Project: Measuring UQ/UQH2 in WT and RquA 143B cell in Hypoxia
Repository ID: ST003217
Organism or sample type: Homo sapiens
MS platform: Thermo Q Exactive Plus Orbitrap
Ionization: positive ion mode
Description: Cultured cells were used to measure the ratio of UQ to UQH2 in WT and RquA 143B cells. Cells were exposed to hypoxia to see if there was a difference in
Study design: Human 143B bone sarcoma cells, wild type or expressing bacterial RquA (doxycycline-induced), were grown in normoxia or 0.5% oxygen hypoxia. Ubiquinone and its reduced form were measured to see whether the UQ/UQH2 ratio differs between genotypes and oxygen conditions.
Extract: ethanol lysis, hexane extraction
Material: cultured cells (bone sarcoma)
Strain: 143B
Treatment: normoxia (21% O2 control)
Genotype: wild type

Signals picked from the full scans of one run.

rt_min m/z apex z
5.92 889.699 4.4e4 -
5.92 610.516 6.8e4 -
5.93 798.554 6.8e4 -
5.94 767.579 7.4e4 -
5.94 794.710 4.2e4 -
5.94 619.624 5.0e4 1
5.94 742.539 4.6e4 -
5.95 683.417 6.9e4 -
5.95 723.514 2.1e5 1
5.95 801.644 1.7e5 -
5.95 888.678 9.3e4 -
5.95 832.585 8.5e4 -
5.95 641.646 8.1e4 -
5.95 716.554 7.7e4 -
5.95 979.793 5.2e4 1
5.95 688.437 4.9e4 -
5.95 788.505 4.8e4 -
5.95 921.728 4.5e4 -
5.95 785.677 7.5e4 -
5.95 757.552 5.4e4 -
5.95 786.658 4.4e4 -
5.95 714.505 4.3e4 -
5.96 727.459 1.2e5 -
5.96 802.636 8.1e4 -
5.96 829.668 5.6e4 -
5.96 774.532 5.1e4 -
5.97 807.724 4.3e4 -
5.97 705.596 5.5e4 -
5.97 827.652 2.2e5 1
5.97 804.580 1.3e5 -
5.97 832.586 8.3e4 -
5.97 802.652 7.8e4 -
5.97 617.632 7.2e4 -
5.98 811.688 1.2e5 -
5.98 780.705 5.8e4 -
5.98 949.801 4.5e4 1
5.98 806.723 7.2e4 -
5.98 802.474 4.6e4 -
5.98 969.735 1.6e5 -
5.98 812.689 1.0e5 1
5.98 638.642 4.9e4 -
5.99 953.768 8.2e4 1
5.99 837.699 6.5e4 1
5.99 948.801 6.0e4 -
5.99 802.632 6.2e4 -
6.00 832.561 1.0e5 -
6.00 807.577 4.7e4 -
6.01 927.744 1.7e5 1
6.01 818.561 1.6e5 -
6.01 853.662 1.5e5 -
6.01 804.570 1.5e5 -
6.01 922.787 1.5e5 1
6.01 970.736 1.3e5 -
6.01 784.547 1.2e5 -
6.01 617.633 8.8e4 -
6.01 793.566 8.4e4 -
6.01 854.692 7.0e4 1
6.01 879.686 7.0e4 -
6.01 701.511 6.1e4 -
6.01 705.597 5.7e4 -
6.01 946.718 5.5e4 -
6.01 785.517 5.0e4 -
6.01 831.565 8.1e4 -
6.01 638.642 5.7e4 1
6.01 820.559 5.5e4 -
6.01 663.550 5.2e4 -
6.01 685.549 1.9e5 1
6.01 812.493 9.4e4 -
6.01 740.521 7.9e4 -
6.01 742.542 4.5e4 -
6.03 903.662 4.3e4 -
6.04 665.699 5.8e4 1
6.04 814.528 7.1e4 -
6.04 826.754 6.9e4 -
6.04 896.748 6.3e4 -
6.04 788.508 4.8e4 -
6.05 664.693 1.2e5 -
6.05 878.695 4.9e4 -
6.05 800.759 4.4e4 -
6.05 851.683 9.0e4 -
6.05 898.759 7.0e4 -
6.05 705.598 5.1e4 -
6.06 905.707 4.4e4 -
6.06 802.459 5.1e4 -
6.06 602.614 9.8e4 -
6.07 927.762 5.8e4 -
6.08 826.720 9.2e4 -
6.08 767.567 6.6e4 -
6.08 899.787 6.0e4 -
6.08 636.660 5.0e4 -
6.08 853.683 6.8e4 -
6.08 798.554 7.3e4 -
6.08 812.695 6.1e4 -
6.08 823.506 5.6e4 -
6.08 896.721 5.2e4 -
6.08 774.525 4.6e4 -
6.09 833.569 6.1e4 -
6.09 771.524 1.0e5 -
6.10 902.659 6.1e4 -
6.10 851.708 1.9e5 -
6.10 894.703 1.6e5 -
6.10 846.757 1.3e5 1
6.10 869.692 1.2e5 -
6.10 877.723 1.1e5 -
6.10 812.497 9.4e4 -
6.10 602.603 8.9e4 -
6.10 898.776 8.3e4 -
6.10 872.765 8.2e4 1
6.10 605.540 7.3e4 -
6.10 699.395 7.2e4 -
6.10 802.480 4.7e4 1
6.10 905.719 4.3e4 -
6.11 853.704 5.3e4 -
6.12 602.615 9.1e4 -
6.12 617.645 8.1e4 -
6.13 832.560 9.0e4 -
6.13 852.709 1.1e5 -
6.13 850.658 7.3e4 -
6.13 822.743 4.8e4 -
6.13 773.647 4.5e4 -
6.13 705.598 5.0e4 -
6.14 893.700 2.7e5 -
6.14 785.543 4.9e4 -
6.14 636.659 4.5e4 -
6.14 820.739 2.3e5 1
6.14 878.718 8.6e4 -
6.14 850.652 8.1e4 -
6.14 738.528 6.1e4 -
6.14 802.456 4.4e4 -
6.16 795.721 9.7e4 -
6.16 801.689 5.2e4 -
6.17 794.718 2.0e5 -
6.17 826.695 1.9e5 1
6.17 602.610 1.1e5 -
6.17 617.635 9.1e4 -
6.17 850.645 8.1e4 -
6.17 864.524 5.5e4 -
6.17 833.567 5.0e4 -
6.18 850.659 6.8e4 -
6.19 773.674 7.3e4 -
6.19 864.694 4.4e4 -
6.20 616.632 2.3e5 -
6.20 789.645 1.2e5 -
6.20 832.559 8.2e4 -
6.20 862.703 5.8e4 -
6.21 833.591 4.3e4 -
6.21 850.657 6.4e4 -
6.23 646.640 4.8e4 -
6.23 774.530 4.2e4 -
6.24 832.667 8.9e4 -
6.24 836.696 4.5e4 -
6.25 793.561 6.1e4 -
6.25 800.566 4.3e4 -
6.25 924.803 8.4e4 -
6.25 678.681 4.3e4 -
6.25 826.708 5.8e4 -
6.26 814.526 6.4e4 -
6.26 793.203 2.5e5 -
6.26 687.569 1.8e5 1
6.26 792.559 1.4e5 -
6.26 971.745 1.3e5 1
6.26 903.749 1.2e5 1
6.26 929.758 1.2e5 1
6.26 616.563 9.3e4 -
6.26 608.570 9.0e4 1
6.26 796.205 8.8e4 1
6.26 925.801 6.8e4 -
6.26 802.458 6.7e4 1
6.26 839.505 6.2e4 -
6.26 785.544 5.7e4 -
6.26 776.271 5.6e4 -
6.26 646.626 5.3e4 -
6.26 606.551 5.2e4 1
6.26 923.744 4.9e4 -
6.26 890.505 4.7e4 -
6.26 630.787 4.5e4 -
6.26 997.753 4.3e4 1
6.26 879.737 4.2e4 -
6.26 943.725 4.2e4 1
6.26 626.605 7.1e4 1
6.26 798.553 6.3e4 1
6.27 794.204 2.1e5 -
6.27 716.539 7.0e4 -
6.27 617.554 4.7e4 -
6.27 795.203 1.8e5 -
6.27 646.636 4.5e4 -
6.27 799.688 4.3e4 -
6.28 774.273 2.3e5 1
6.28 788.504 4.6e4 -
6.29 717.518 4.2e4 -
6.30 716.525 7.7e4 -
6.32 814.540 5.2e4 -
6.32 700.518 1.3e5 -
6.32 701.513 8.1e4 -
6.32 832.578 6.6e4 -
6.32 641.655 6.1e4 -
6.32 907.721 5.4e4 1
6.32 767.567 5.1e4 -
6.32 862.714 4.6e4 -
6.32 619.638 4.5e4 -
6.33 793.564 6.2e4 -
6.33 807.561 4.4e4 -
6.34 830.677 7.0e4 1
6.35 652.648 4.7e4 -
6.35 684.637 4.7e4 -
6.36 640.634 1.1e5 -
6.36 668.619 9.1e4 1
6.36 636.583 6.5e4 1
6.36 835.677 6.3e4 -
6.36 617.633 6.0e4 -
6.36 862.713 5.3e4 -
6.36 831.535 4.9e4 -
6.37 907.701 5.3e4 -
6.37 851.665 4.9e4 -
6.37 797.595 1.1e5 -
6.37 857.691 8.2e4 -
6.37 814.529 5.4e4 -
6.37 878.709 4.2e4 -
6.37 831.674 6.4e4 -
6.37 866.713 4.2e4 -
6.38 830.697 1.3e5 -
6.38 641.637 5.3e4 -
6.38 807.554 4.3e4 -
6.38 856.691 1.9e5 -
6.38 881.698 1.6e5 -
6.38 839.709 1.5e5 -
6.38 618.635 1.1e5 -
6.38 602.600 9.6e4 -
6.38 617.634 6.9e4 -
6.38 862.699 5.2e4 -
6.38 646.636 4.9e4 -
6.38 815.680 4.3e4 -
6.39 907.712 5.6e4 -
6.39 813.694 1.9e5 1
6.39 840.715 9.9e4 -
6.39 882.695 9.3e4 -
6.39 808.738 9.3e4 1
6.39 831.699 7.7e4 -
6.39 865.717 6.1e4 -
6.39 619.636 4.7e4 -
6.40 850.657 8.3e4 -
6.40 883.683 5.5e4 -
6.40 831.557 4.2e4 -
6.42 803.651 1.0e5 1
6.42 782.726 5.5e4 -
6.42 787.673 5.1e4 -
6.42 883.678 4.5e4 -
6.42 903.740 4.4e4 -
6.43 862.701 4.2e4 -
6.43 652.639 5.6e4 -
6.43 624.603 5.1e4 -
6.44 802.459 5.0e4 -
6.44 879.738 4.7e4 -
6.44 639.614 7.4e4 -
6.44 798.552 6.2e4 -
6.44 664.618 6.1e4 -
6.44 767.564 4.5e4 -
6.45 797.573 1.1e5 -
6.45 796.569 2.0e5 -
6.45 806.555 8.5e4 -
6.45 622.618 5.2e4 -
6.46 617.633 6.5e4 -
6.46 839.515 5.0e4 -
6.46 862.707 4.5e4 -
6.46 830.675 7.6e4 -
6.46 626.613 5.8e4 -
6.46 955.769 5.4e4 1
6.46 767.572 5.0e4 -
6.47 652.638 5.1e4 1
6.48 638.609 1.6e5 -
6.48 832.581 5.1e4 -
6.50 804.560 7.1e4 -
6.51 907.730 5.1e4 -
6.52 796.570 1.9e5 1
6.52 923.735 1.2e5 -
6.52 766.548 1.0e5 -
6.52 602.611 9.6e4 -
6.52 900.804 8.2e4 1
6.52 804.574 8.0e4 -
6.52 636.598 4.4e4 -
6.52 881.738 1.0e5 1
6.53 875.792 1.4e5 -
6.53 907.754 4.7e4 -
6.54 876.804 6.2e4 -
6.55 937.688 4.2e4 -
6.55 874.788 2.3e5 -
6.55 906.758 9.9e4 -
6.55 618.636 9.5e4 -
6.55 832.584 5.8e4 -
6.55 805.577 4.9e4 -
6.55 924.738 4.8e4 -
6.55 624.612 4.4e4 -
6.56 617.644 6.7e4 -
6.56 898.724 1.0e5 -
6.56 798.559 4.7e4 -
6.56 797.575 8.9e4 -
6.56 643.660 7.9e4 -
6.56 619.638 4.6e4 -
6.56 767.566 4.4e4 -
6.57 880.751 2.7e5 -
6.57 922.731 2.4e5 -
6.57 905.755 1.6e5 -
6.57 949.750 5.7e4 -
6.59 835.697 7.3e4 -
6.59 626.607 6.1e4 -
6.60 784.565 8.9e4 -
6.60 832.558 5.7e4 -
6.61 630.786 4.4e4 -
6.61 913.767 5.8e4 1
6.62 850.776 4.6e4 -
6.62 836.241 4.7e4 -
6.63 845.690 2.3e5 -
6.63 822.752 2.1e5 1
6.63 833.241 2.0e5 -
6.63 834.241 1.8e5 -
6.63 642.656 1.6e5 -
6.63 618.638 9.1e4 -
6.63 652.635 5.2e4 -
6.63 832.583 5.1e4 1
6.64 832.241 2.5e5 -
6.64 855.169 6.9e4 -
6.64 835.241 9.1e4 -
6.64 818.540 5.7e4 -
6.64 846.689 6.4e4 -
6.65 704.586 5.2e4 -
6.65 887.753 4.4e4 -
6.65 832.560 5.1e4 -
6.66 617.634 5.9e4 -
6.66 630.770 4.6e4 -
6.67 947.744 1.7e5 -
6.67 853.172 9.1e4 1
6.67 784.549 8.5e4 -
6.67 903.725 8.0e4 1
6.67 804.570 7.8e4 -
6.67 626.609 5.9e4 -
6.67 793.567 5.8e4 -
6.67 818.560 5.1e4 -
6.67 851.661 4.6e4 1
6.68 872.712 4.2e4 -
6.69 640.642 1.5e5 -
6.69 973.761 1.1e5 1
6.69 802.683 5.8e4 -
6.69 831.561 5.1e4 -
6.69 817.671 2.4e5 -
6.69 801.694 1.3e5 -
6.69 818.685 1.0e5 1
6.69 832.559 5.8e4 1
6.70 879.741 1.1e5 -
6.70 796.738 4.2e4 -
6.71 806.560 7.9e4 -
6.74 784.549 8.5e4 -
6.74 823.511 5.0e4 -
6.74 618.638 9.3e4 -
6.74 666.639 8.1e4 -
6.74 617.634 6.8e4 -
6.74 626.606 6.3e4 -
6.74 793.563 4.6e4 -
6.75 796.543 1.7e5 -
6.75 626.617 5.7e4 1
6.75 948.747 1.1e5 -
6.75 784.564 7.8e4 -
6.75 797.572 7.8e4 -
6.75 846.540 4.6e4 -
6.75 885.688 4.2e4 -
6.77 832.557 5.6e4 -
6.78 909.727 1.9e5 1
6.79 617.642 6.8e4 -
6.79 793.559 4.4e4 -
6.80 682.799 5.6e4 -
6.80 894.738 5.4e4 -
6.81 935.732 4.8e4 -
6.82 893.738 8.5e4 1
6.82 784.550 7.8e4 -
6.82 911.724 6.8e4 1
6.82 901.629 4.4e4 -
6.83 879.639 5.2e4 -
6.83 867.742 1.4e5 1
6.85 862.803 6.2e4 -
6.86 784.548 7.0e4 -
6.86 893.714 5.7e4 -
6.86 832.572 4.4e4 1
6.86 885.713 1.0e5 -
6.86 798.544 4.5e4 -
6.87 841.725 1.5e5 -
6.87 797.571 7.0e4 -
6.87 617.635 6.1e4 -
6.88 842.725 8.1e4 -
6.89 859.701 7.2e4 -
6.89 614.809 6.0e4 -
6.89 836.785 6.8e4 1
6.90 617.643 7.2e4 -
6.90 618.641 8.2e4 -
6.90 932.758 6.3e4 -
6.91 915.790 5.1e4 -
6.92 931.756 9.3e4 -
6.92 797.546 7.1e4 -
6.94 796.543 1.6e5 -
6.94 618.635 8.9e4 -
6.94 832.682 8.0e4 1
6.94 630.770 4.9e4 -
